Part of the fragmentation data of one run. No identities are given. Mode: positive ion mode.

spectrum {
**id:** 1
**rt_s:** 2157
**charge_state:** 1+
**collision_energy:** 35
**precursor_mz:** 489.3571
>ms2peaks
236.0478;23
364.1760;637
409.1678;21
426.1414;28
443.2926;455
443.9176;999
447.9110;30
471.2609;87
472.3604;24
474.3034;21
}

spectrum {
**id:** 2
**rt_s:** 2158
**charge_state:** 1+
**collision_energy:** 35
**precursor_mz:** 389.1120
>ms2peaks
133.0595;28
135.1450;29
149.1072;216
166.9300;74
223.1141;63
281.2322;76
297.1217;999
325.0690;72
326.1884;45
343.2989;74
344.0901;65
347.8850;22
370.3689;52
371.1105;245
372.2131;22
}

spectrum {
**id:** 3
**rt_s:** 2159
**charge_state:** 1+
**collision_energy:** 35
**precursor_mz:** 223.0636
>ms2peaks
183.0414;64
207.0798;999
208.0778;202
209.0833;92
}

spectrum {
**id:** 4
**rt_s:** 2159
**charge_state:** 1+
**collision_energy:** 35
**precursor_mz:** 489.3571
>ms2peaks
364.1989;535
401.1032;39
409.2150;22
442.4562;41
443.3518;310
444.0370;999
447.9568;33
471.0580;75
}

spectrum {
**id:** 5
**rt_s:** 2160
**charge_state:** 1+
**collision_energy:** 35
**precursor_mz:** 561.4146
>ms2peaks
371.3284;27
403.0571;20
404.0986;27
436.2159;411
453.3311;24
469.1164;56
479.6982;27
481.2432;36
488.2189;29
497.9105;68
508.3067;23
513.0432;21
515.2371;214
515.9446;999
516.7598;71
518.0254;35
520.0203;40
539.9295;64
543.1059;79
543.7098;56
545.0472;53
}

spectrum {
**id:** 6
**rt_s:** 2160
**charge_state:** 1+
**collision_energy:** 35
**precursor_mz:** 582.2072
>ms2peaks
223.1081;42
281.0476;36
355.1688;142
371.1009;999
444.9651;23
518.7378;108
}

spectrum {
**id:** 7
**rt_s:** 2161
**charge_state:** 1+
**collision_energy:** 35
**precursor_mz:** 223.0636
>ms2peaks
183.0089;66
207.0799;999
208.0921;199
209.0306;100
210.0177;20
}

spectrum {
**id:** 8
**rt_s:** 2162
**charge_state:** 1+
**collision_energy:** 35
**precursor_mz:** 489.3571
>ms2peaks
364.2411;510
425.7263;20
443.2679;298
443.9858;999
471.1660;77
}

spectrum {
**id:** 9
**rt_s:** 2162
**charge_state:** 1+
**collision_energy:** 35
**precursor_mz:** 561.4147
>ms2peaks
339.1946;41
436.3572;312
445.3574;30
480.2105;24
481.4894;24
498.3137;28
514.7679;61
515.8463;999
516.7166;39
519.2725;24
529.2345;39
543.0095;115
543.7237;42
552.1302;25
}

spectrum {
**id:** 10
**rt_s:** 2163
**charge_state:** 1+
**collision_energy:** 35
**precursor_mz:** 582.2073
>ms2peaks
223.1423;26
281.1917;35
355.2057;155
371.0297;999
518.8779;125
}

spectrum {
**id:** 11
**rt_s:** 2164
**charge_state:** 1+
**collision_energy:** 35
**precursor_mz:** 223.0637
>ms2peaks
183.0385;59
207.1312;999
208.1246;192
209.0445;90
}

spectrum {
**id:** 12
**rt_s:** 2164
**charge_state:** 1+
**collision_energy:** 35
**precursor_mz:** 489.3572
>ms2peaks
364.1752;500
442.7849;82
443.9358;999
471.2314;31
}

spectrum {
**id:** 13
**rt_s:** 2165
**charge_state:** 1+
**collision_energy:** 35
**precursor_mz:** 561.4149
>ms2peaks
432.3708;25
435.4222;48
436.3571;408
452.9876;36
464.3037;26
498.0013;31
500.9638;25
504.0419;26
514.2908;27
515.9487;999
525.8597;51
543.0103;108
544.3132;34
552.9030;51
}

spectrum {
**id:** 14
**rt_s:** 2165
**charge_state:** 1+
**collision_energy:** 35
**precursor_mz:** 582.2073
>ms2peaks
223.2504;51
355.1295;144
370.9886;999
445.0794;30
518.4478;45
519.1141;97
}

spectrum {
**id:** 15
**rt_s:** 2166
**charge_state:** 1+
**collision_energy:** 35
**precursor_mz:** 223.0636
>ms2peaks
182.9689;59
207.1087;999
208.0720;180
209.0442;94
}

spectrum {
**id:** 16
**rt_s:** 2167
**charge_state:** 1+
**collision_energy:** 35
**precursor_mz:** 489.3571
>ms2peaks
364.1769;593
442.9715;194
443.8640;999
471.2661;31
}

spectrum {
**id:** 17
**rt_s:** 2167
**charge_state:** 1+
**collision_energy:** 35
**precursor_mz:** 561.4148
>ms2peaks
340.0973;35
395.0840;24
436.3322;550
453.1246;74
481.0901;29
498.1962;21
500.5956;39
513.3054;36
514.4007;59
515.3643;205
516.0336;999
520.3698;27
541.3399;22
543.2736;116
545.4476;21
}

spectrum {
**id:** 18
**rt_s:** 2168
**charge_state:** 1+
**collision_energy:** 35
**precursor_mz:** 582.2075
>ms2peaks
222.9805;20
281.1099;24
355.1426;181
371.0082;999
518.8760;117
}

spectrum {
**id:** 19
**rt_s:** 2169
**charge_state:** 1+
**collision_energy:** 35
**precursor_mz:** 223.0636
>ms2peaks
183.0735;50
207.0520;999
208.0802;183
209.0631;99
}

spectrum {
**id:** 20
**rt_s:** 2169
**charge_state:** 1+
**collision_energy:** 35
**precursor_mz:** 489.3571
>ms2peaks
364.1932;581
441.8150;26
443.3279;383
443.9433;999
471.2621;27
}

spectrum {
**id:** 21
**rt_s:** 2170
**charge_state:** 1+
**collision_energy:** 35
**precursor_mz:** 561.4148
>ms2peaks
235.2813;20
436.2568;446
452.8693;32
477.0791;20
497.5500;38
513.9991;31
515.8125;999
516.4586;52
519.2193;28
520.0734;23
542.9858;39
543.6941;20
544.7590;46
}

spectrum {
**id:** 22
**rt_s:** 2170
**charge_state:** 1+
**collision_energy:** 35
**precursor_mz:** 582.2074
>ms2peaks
223.1499;25
297.0937;22
355.1562;177
371.0570;999
518.1447;21
518.9549;102
536.2875;27
541.0192;20
}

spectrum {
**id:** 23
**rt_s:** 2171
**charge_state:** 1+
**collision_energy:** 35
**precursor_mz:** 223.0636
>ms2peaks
182.9475;62
207.1077;999
208.0778;181
209.0546;91
}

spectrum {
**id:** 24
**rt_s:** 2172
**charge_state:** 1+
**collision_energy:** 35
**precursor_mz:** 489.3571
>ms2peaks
364.1472;498
443.0163;157
443.9116;999
}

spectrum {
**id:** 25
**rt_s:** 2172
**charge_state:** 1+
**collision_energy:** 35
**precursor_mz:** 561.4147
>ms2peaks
187.2069;22
271.7949;22
339.2433;21
436.2974;559
453.0082;51
470.1385;27
472.4676;39
498.3269;68
513.8218;39
515.4986;627
516.1812;999
519.2410;26
525.2833;43
537.5259;31
543.0629;149
543.7594;25
552.8117;43
}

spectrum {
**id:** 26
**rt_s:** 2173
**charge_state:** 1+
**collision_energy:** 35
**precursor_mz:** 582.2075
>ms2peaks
223.2107;39
281.1787;21
355.1320;137
370.9295;999
444.9686;23
518.6980;142
}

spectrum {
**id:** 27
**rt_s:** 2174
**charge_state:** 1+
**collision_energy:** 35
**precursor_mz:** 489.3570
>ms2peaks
364.2083;358
408.2871;34
443.1264;219
443.9005;999
}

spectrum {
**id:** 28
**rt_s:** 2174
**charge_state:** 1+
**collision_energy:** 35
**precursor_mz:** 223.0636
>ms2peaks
207.0696;999
209.0478;96
}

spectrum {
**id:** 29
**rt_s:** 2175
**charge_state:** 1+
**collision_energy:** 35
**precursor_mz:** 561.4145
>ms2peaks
436.2548;639
453.0513;37
472.9293;39
498.4742;34
499.8882;24
501.2526;50
513.9213;25
514.8600;166
515.5380;469
516.1603;999
519.1672;29
520.2093;72
522.7327;25
525.4196;25
538.1767;43
543.2615;128
}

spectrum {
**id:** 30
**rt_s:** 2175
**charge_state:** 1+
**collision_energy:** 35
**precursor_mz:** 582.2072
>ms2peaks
223.1414;30
281.2234;22
355.1163;143
370.9790;999
445.1317;27
518.7681;125
}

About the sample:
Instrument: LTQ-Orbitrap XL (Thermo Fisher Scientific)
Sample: blank or medium control
Title: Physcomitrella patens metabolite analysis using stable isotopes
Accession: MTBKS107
